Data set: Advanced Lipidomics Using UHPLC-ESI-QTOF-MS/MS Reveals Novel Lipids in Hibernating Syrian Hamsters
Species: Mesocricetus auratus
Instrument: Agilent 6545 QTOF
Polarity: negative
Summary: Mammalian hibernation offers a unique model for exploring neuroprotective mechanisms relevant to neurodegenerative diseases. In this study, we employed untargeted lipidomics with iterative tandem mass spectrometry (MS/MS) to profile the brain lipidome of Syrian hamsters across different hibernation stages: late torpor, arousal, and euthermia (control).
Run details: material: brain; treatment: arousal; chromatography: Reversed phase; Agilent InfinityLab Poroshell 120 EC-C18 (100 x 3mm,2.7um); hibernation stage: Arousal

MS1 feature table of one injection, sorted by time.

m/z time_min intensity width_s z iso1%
659.275 3.32 8.3e2 3 - -
606.546 3.33 1.7e3 4 1 55
562.312 3.35 9.0e2 3 - -
469.007 3.35 6.8e2 2 - -
480.313 3.36 3.3e3 3 1 36
324.290 3.38 2.8e3 5 1 25
238.073 3.38 6.7e2 2 - -
613.540 3.40 1.5e3 3 - -
441.279 3.40 1.4e3 4 1 29
440.283 3.40 8.1e2 3 - -
397.273 3.40 7.7e2 4 - -
365.247 3.40 3.9e3 3 1 21
585.509 3.40 1.9e3 3 1 33
375.272 3.40 1.7e3 4 1 35
611.525 3.40 1.4e3 3 1 39
395.279 3.40 7.8e2 3 - -
423.270 3.41 1.2e3 4 - -
434.327 3.42 3.7e3 3 1 29
463.305 3.44 1.5e3 4 1 41
102.974 3.44 8.3e2 24 - -
176.949 3.45 1.1e3 12 - -
664.380 3.45 1.9e3 3 1 47
487.326 3.45 1.3e3 8 - -
468.281 3.45 7.8e2 6 - -
514.323 3.45 7.7e2 13 - -
319.263 3.46 1.5e3 4 - -
746.383 3.46 1.1e3 3 - -
396.218 3.47 2.4e3 3 1 25
506.324 3.47 1.8e3 4 1 34
1006.009 3.48 1.3e3 13 - -
188.959 3.48 1.0e3 10 - -
519.292 3.48 8.3e2 5 - -
364.958 3.49 6.9e2 50 - -
424.379 3.50 1.1e3 4 - -
427.306 3.52 8.0e2 5 - -
471.334 3.53 1.7e3 28 - -
459.236 3.53 9.8e2 5 1 37
127.054 3.53 6.7e2 7 - -
613.540 3.54 4.1e3 4 1 44
413.234 3.54 3.9e3 4 1 24
305.215 3.54 3.4e3 5 1 26
395.278 3.54 3.4e3 4 - -
599.524 3.54 2.7e3 3 1 32
396.280 3.54 1.7e3 4 - -
374.275 3.54 1.6e3 4 - -
726.317 3.54 1.5e3 4 1 38
707.546 3.54 9.4e2 4 - -
808.320 3.54 9.0e2 4 - -
394.282 3.54 8.5e2 4 - -
395.312 3.54 7.7e2 8 - -
531.268 3.54 7.3e2 5 - -
666.296 3.54 6.8e2 4 - -
562.312 3.55 4.4e3 4 1 31
291.199 3.55 4.1e3 4 1 21
397.274 3.55 3.8e3 3 - -
391.232 3.55 3.3e3 4 1 24
409.242 3.55 3.1e3 4 1 22
644.315 3.55 3.0e3 4 1 30
422.274 3.55 2.3e3 5 - -
441.278 3.55 2.1e3 6 1 22
667.532 3.55 1.8e3 3 1 54
319.230 3.55 1.6e3 6 - -
449.257 3.55 1.2e3 4 1 47
265.147 3.55 1.2e3 6 - -
312.171 3.55 1.1e3 8 - -
543.060 3.55 9.0e2 4 1 43
355.267 3.55 8.9e2 3 - -
659.545 3.55 7.0e2 2 - -
588.307 3.55 6.7e2 3 - -
608.393 3.55 1.1e3 4 - -
440.284 3.55 9.9e2 6 - -
617.079 3.55 9.2e2 5 1 61
435.287 3.57 1.8e3 3 1 21
469.006 3.57 1.1e3 3 - -
471.276 3.57 9.7e2 8 1 43
285.181 3.58 2.8e3 222 - -
439.305 3.59 8.1e2 3 - -
410.327 3.59 7.3e2 3 - -
188.958 3.60 8.7e2 4 - -
373.307 3.60 1.9e3 4 1 21
377.306 3.63 9.0e2 4 - -
506.324 3.65 2.9e3 3 1 31
397.295 3.65 7.3e2 4 - -
551.011 3.66 9.8e2 36 - -
117.018 3.66 7.4e2 13 - -
375.291 3.69 7.3e2 4 - -
146.966 3.70 2.7e3 25 - -
242.176 3.72 2.7e3 3 - -
157.122 3.72 1.5e3 5 - -
675.163 3.74 6.7e2 2 1 54
297.046 3.75 4.8e3 3 1 24
149.009 3.75 3.3e3 3 - -
399.322 3.75 2.3e3 4 1 29
645.130 3.75 2.3e3 3 1 48
468.281 3.75 1.1e3 3 - -
720.168 3.75 1.1e3 3 - -
160.934 3.75 9.7e2 39 - -
677.158 3.75 7.6e2 4 1 63
721.165 3.75 2.4e3 3 1 73
169.983 3.75 1.2e3 42 - -
703.154 3.75 9.5e2 4 1 71
649.127 3.75 7.1e2 2 - -
405.336 3.78 9.5e2 4 - -
374.220 3.80 7.1e2 18 - -
514.324 3.83 8.2e2 22 - -
110.007 3.84 9.6e2 21 - -
174.953 3.84 8.4e2 31 - -
517.298 3.87 9.7e2 32 - -
101.002 3.87 6.8e2 24 - -
1006.009 3.88 1.4e3 23 - -
546.317 3.88 1.1e3 4 - -
158.938 3.88 1.1e3 39 - -
227.942 3.88 7.6e2 12 - -
172.956 3.88 7.6e2 44 - -
628.320 3.88 6.8e2 3 - -
185.944 3.89 1.0e3 33 - -
154.947 3.89 9.7e2 22 - -
401.239 3.89 6.9e2 38 - -
439.321 3.90 9.1e2 18 - -
485.068 3.90 7.3e2 5 - -
487.064 3.90 6.7e2 4 - -
242.175 3.92 3.8e3 3 1 16
157.123 3.92 1.7e3 5 - -
321.279 3.92 7.1e2 4 - -
351.232 3.94 9.5e2 3 1 38
363.290 3.94 8.9e2 4 - -
441.320 3.95 8.0e2 8 - -
627.556 3.96 2.6e3 3 1 37
569.266 3.97 1.3e3 4 - -
735.267 3.97 1.2e3 5 - -
555.263 3.97 9.2e2 7 - -
479.373 3.97 7.0e2 5 - -
691.553 3.98 4.2e3 4 1 45
611.276 3.98 4.0e3 5 1 32
589.517 3.98 2.7e3 3 1 41
703.573 3.98 2.3e3 4 1 51
368.241 3.98 2.3e3 5 1 23
1204.264 3.98 2.1e3 4 1 41
391.261 3.98 2.1e3 4 1 25
689.557 3.98 2.1e3 4 1 61
671.521 3.98 2.0e3 3 1 38
379.253 3.98 1.9e3 5 - -
693.278 3.98 1.9e3 4 1 36
349.273 3.98 1.8e3 4 1 25
509.431 3.98 1.6e3 4 1 42
753.523 3.98 1.4e3 3 1 51
421.298 3.98 1.4e3 5 1 36
487.261 3.98 1.4e3 5 1 33
835.525 3.98 1.1e3 3 1 51
651.268 3.98 1.0e3 5 - -
341.222 3.98 9.4e2 4 - -
571.261 3.98 8.3e2 4 - -
473.265 3.98 7.8e2 4 - -
917.526 3.98 6.8e2 3 - -
395.265 3.98 6.7e2 5 - -
373.044 3.98 6.7e2 3 - -
393.268 3.99 1.1e3 4 - -
405.261 3.99 9.0e2 4 - -
617.079 3.99 8.3e2 8 - -
390.265 3.99 7.6e2 5 - -
622.515 3.99 6.8e2 4 - -
393.336 4.00 1.2e3 3 - -
817.270 4.00 9.3e2 6 - -
495.334 4.00 7.5e2 5 - -
610.577 4.00 1.1e3 2 - -
355.284 4.00 7.4e2 62 - -
386.327 4.01 4.8e3 4 1 26
519.291 4.02 8.7e2 33 - -
407.281 4.03 1.9e3 15 - -
373.295 4.05 3.5e3 3 1 30
134.894 4.06 7.4e2 7 - -
439.321 4.07 7.9e2 9 - -
130.944 4.08 6.9e2 45 - -
419.352 4.09 1.5e3 3 1 33
391.282 4.10 4.5e3 4 1 24
491.358 4.10 1.3e3 4 - -
555.288 4.10 1.2e3 3 - -
637.291 4.10 9.9e2 3 - -
417.277 4.10 7.9e2 4 - -
551.016 4.10 7.5e2 3 - -
407.273 4.10 1.9e3 2 - -
473.285 4.10 1.7e3 4 1 32
408.282 4.10 7.4e2 15 - -
224.026 4.10 6.7e2 4 - -
369.300 4.11 1.5e3 60 - -
239.065 4.11 1.4e3 11 - -
412.344 4.12 1.4e3 4 1 33
430.982 4.12 7.0e2 15 - -
170.966 4.12 6.7e2 2 - -
1006.008 4.13 1.2e3 18 1 25
405.336 4.13 8.8e2 4 - -
265.253 4.15 2.0e3 4 - -
375.268 4.16 1.3e3 3 - -
425.305 4.19 9.2e2 4 - -
445.255 4.19 8.6e2 5 - -
683.070 4.19 7.1e2 4 - -
403.304 4.20 2.5e3 3 - -
423.309 4.20 1.7e3 3 - -
404.306 4.20 1.3e3 3 - -
405.296 4.20 1.1e3 3 - -
424.312 4.20 9.0e2 3 - -
437.273 4.20 8.6e2 3 - -
402.308 4.20 6.8e2 3 - -
383.316 4.21 1.6e3 25 - -
477.288 4.21 7.4e2 4 - -
188.959 4.22 1.1e3 39 - -
655.422 4.23 7.4e2 3 - -
149.978 4.24 2.0e3 44 - -
452.410 4.25 2.1e3 4 1 44
355.320 4.25 8.3e2 7 - -
495.368 4.25 6.7e2 5 - -
170.832 4.25 1.6e3 29 - -
111.004 4.26 1.5e3 5 - -
517.296 4.26 8.5e2 3 - -
468.281 4.27 2.3e3 6 - -
298.282 4.28 8.8e2 6 - -
117.019 4.28 7.3e2 19 - -
228.938 4.29 2.2e3 86 - -
469.007 4.29 1.2e3 3 - -
381.336 4.29 8.5e2 6 - -
287.993 4.29 6.7e2 9 - -
485.068 4.29 6.7e2 4 - -
719.148 4.30 2.5e3 3 1 72
115.920 4.30 1.8e3 10 - -
443.337 4.30 1.1e3 4 - -
385.311 4.30 1.1e3 3 1 28
487.063 4.30 8.6e2 4 - -
373.044 4.30 1.0e3 5 - -
139.007 4.30 8.2e2 6 - -
357.300 4.30 7.8e2 4 - -
477.288 4.31 2.8e3 5 1 31
319.230 4.31 2.7e3 4 1 25
293.177 4.31 2.6e3 7 - -
439.270 4.31 2.3e3 5 1 35
182.970 4.31 1.5e3 60 - -
422.313 4.31 1.5e3 5 - -
487.265 4.31 1.4e3 5 1 28
151.006 4.31 1.3e3 2 - -
431.337 4.31 1.2e3 4 1 37
457.225 4.31 1.1e3 3 - -
309.172 4.31 9.8e2 6 - -
410.978 4.31 7.5e2 5 - -
415.314 4.31 7.0e2 4 - -
243.054 4.31 6.8e2 2 - -
452.304 4.31 6.8e2 6 - -
424.311 4.32 3.0e3 4 - -
297.152 4.32 2.7e3 6 1 23
305.022 4.32 2.7e3 203 - -
402.306 4.32 2.5e3 4 - -
265.147 4.32 2.1e3 6 - -
150.009 4.32 1.9e3 3 - -
722.597 4.32 1.8e3 3 - -
759.560 4.32 1.4e3 3 1 45
743.601 4.32 1.3e3 3 1 41
427.017 4.32 1.3e3 18 - -
345.014 4.32 1.2e3 84 - -
551.011 4.32 1.2e3 44 - -
715.608 4.32 1.1e3 4 1 62
763.607 4.32 1.1e3 3 1 43
633.013 4.32 8.6e2 12 - -
430.983 4.32 6.7e2 48 - -
635.006 4.32 6.7e2 12 - -
116.928 4.33 2.5e3 206 - -
450.305 4.33 1.5e3 7 - -
102.931 4.33 8.6e2 10 - -
418.221 4.33 8.1e2 3 - -
512.989 4.33 6.8e2 17 - -
579.393 4.34 2.3e3 6 - -
353.208 4.34 7.0e2 7 - -
642.575 4.35 4.7e3 6 1 39
451.301 4.35 3.0e3 6 - -
429.013 4.35 1.8e3 45 - -
408.283 4.35 1.3e3 9 - -
580.395 4.36 1.2e3 9 1 41
213.185 4.36 7.9e2 11 - -
466.309 4.37 3.5e3 110 - -
455.278 4.38 1.1e3 8 - -
127.076 4.38 6.8e2 23 - -
691.552 4.38 6.7e2 17 - -
401.337 4.39 2.3e3 4 1 31
383.315 4.39 1.7e3 18 - -
443.337 4.40 4.6e3 4 1 30
169.981 4.41 9.2e2 6 - -
146.966 4.45 2.8e3 39 - -
514.323 4.45 8.5e2 40 - -
323.295 4.47 4.3e3 4 1 23
167.010 4.47 6.7e2 9 - -
171.138 4.48 6.8e2 78 - -
130.943 4.49 7.3e2 20 - -
167.975 4.50 1.5e3 30 - -
317.284 4.54 7.0e2 2 - -
361.310 4.55 3.9e3 3 1 24
347.010 4.55 3.3e3 200 - -
1062.018 4.55 9.6e2 6 2 85
431.337 4.55 2.0e3 3 1 23
543.383 4.59 1.3e3 4 1 26
119.946 4.60 7.2e2 23 - -
397.331 4.60 2.9e3 53 - -
439.320 4.63 9.8e2 34 - -
188.960 4.64 9.7e2 35 - -
255.196 4.64 6.8e2 3 - -
398.335 4.66 1.0e3 41 - -
223.025 4.68 4.5e3 3 1 23
239.060 4.68 2.7e3 2 1 15
146.008 4.68 9.0e2 18 - -
915.597 4.71 2.4e3 3 1 58
387.326 4.71 1.2e3 4 - -
421.367 4.71 8.4e2 4 - -
102.974 4.75 9.1e2 49 - -
143.991 4.76 2.1e3 40 - -
414.358 4.76 7.8e2 3 - -
116.972 4.77 1.5e3 45 - -
266.981 4.77 6.7e2 23 - -
147.004 4.80 2.1e3 174 - -
520.351 4.80 8.9e2 36 - -
282.953 4.80 8.4e2 33 - -
373.044 4.80 7.2e2 6 - -
820.185 4.81 4.2e3 4 1 72
868.205 4.81 1.0e3 4 - -
226.025 4.81 9.7e2 3 - -
151.004 4.81 8.2e2 3 - -
297.046 4.82 4.5e3 4 1 29
869.203 4.82 2.3e3 4 1 83
150.009 4.82 9.3e2 3 - -
447.064 4.82 6.7e2 2 - -
411.347 4.83 2.4e3 58 - -
440.375 4.83 9.3e2 4 - -
1230.080 4.83 8.8e2 5 - -
1240.570 4.83 7.4e2 5 2 98
1252.065 4.84 7.9e2 5 - -
1229.581 4.85 7.4e2 5 1 109
1231.066 4.86 8.7e2 5 1 43
589.290 4.86 7.5e2 4 - -
427.342 4.87 1.7e3 4 1 41
1208.574 4.87 9.5e2 5 2 130
419.307 4.87 7.2e2 6 - -
388.028 4.89 6.9e2 24 - -
183.004 4.90 1.4e3 51 - -
555.259 4.90 6.8e2 68 - -
187.097 4.91 1.3e3 45 - -
916.470 4.93 1.3e3 5 2 80
957.474 4.93 7.2e2 2 - -
865.501 4.94 1.6e3 7 1 61
421.306 4.94 1.0e3 2 - -
471.279 4.95 1.8e3 62 - -
336.326 4.97 9.8e2 4 - -
1177.021 4.97 8.1e2 5 2 109
470.277 4.98 4.6e3 123 - -
1095.023 4.98 2.9e3 4 2 103
1084.032 4.99 3.8e3 4 2 129
383.352 4.99 1.7e3 14 - -
1136.023 4.99 1.7e3 4 2 104
521.274 5.00 2.6e3 94 1 41
421.298 5.00 7.9e2 4 - -
442.265 5.00 7.2e2 15 - -
150.998 5.00 7.0e2 11 - -
1198.018 5.02 6.7e2 6 - -
127.054 5.03 2.1e3 11 - -
1126.010 5.03 1.9e3 5 2 99
519.281 5.03 1.6e3 10 1 43
1197.017 5.03 9.1e2 4 2 86
1178.007 5.03 8.0e2 3 2 117
1134.497 5.03 6.9e2 4 - -
131.034 5.04 1.3e3 7 - -
1167.010 5.04 1.3e3 5 2 149
149.978 5.05 2.4e3 114 - -
1156.020 5.05 2.1e3 5 2 137
1168.510 5.05 9.3e2 4 2 81
1137.511 5.05 1.1e3 7 - -
1133.995 5.05 7.3e2 4 - -
669.602 5.08 9.3e2 3 - -
641.572 5.08 8.0e2 3 - -
421.308 5.09 3.8e3 4 1 30
519.347 5.09 2.1e3 37 - -
405.338 5.09 2.0e3 4 1 26
607.420 5.10 1.7e3 5 1 43
405.285 5.10 7.5e2 19 - -
472.278 5.10 6.8e2 55 - -
483.021 5.10 6.8e2 57 - -
471.368 5.14 2.3e3 4 1 36
223.022 5.14 2.0e3 21 - -
352.998 5.16 1.2e3 133 - -
119.946 5.17 8.2e2 10 - -
120.039 5.18 1.2e3 71 - -
200.892 5.19 9.4e2 18 - -
942.005 5.19 9.9e2 171 - -
174.827 5.21 8.0e2 16 - -
865.499 5.21 7.7e2 4 1 61
101.002 5.21 7.1e2 149 - -
929.517 5.21 6.9e2 4 1 74
182.935 5.22 6.9e2 11 - -
655.421 5.24 7.4e2 3 1 58
325.311 5.25 4.4e3 6 1 25
441.032 5.28 9.4e2 86 - -
528.962 5.28 7.2e2 106 - -
791.486 5.28 6.7e2 5 - -
855.502 5.29 8.2e2 6 1 48
227.942 5.30 6.7e2 20 - -
142.019 5.32 1.3e3 21 - -
878.496 5.33 2.0e3 9 1 53
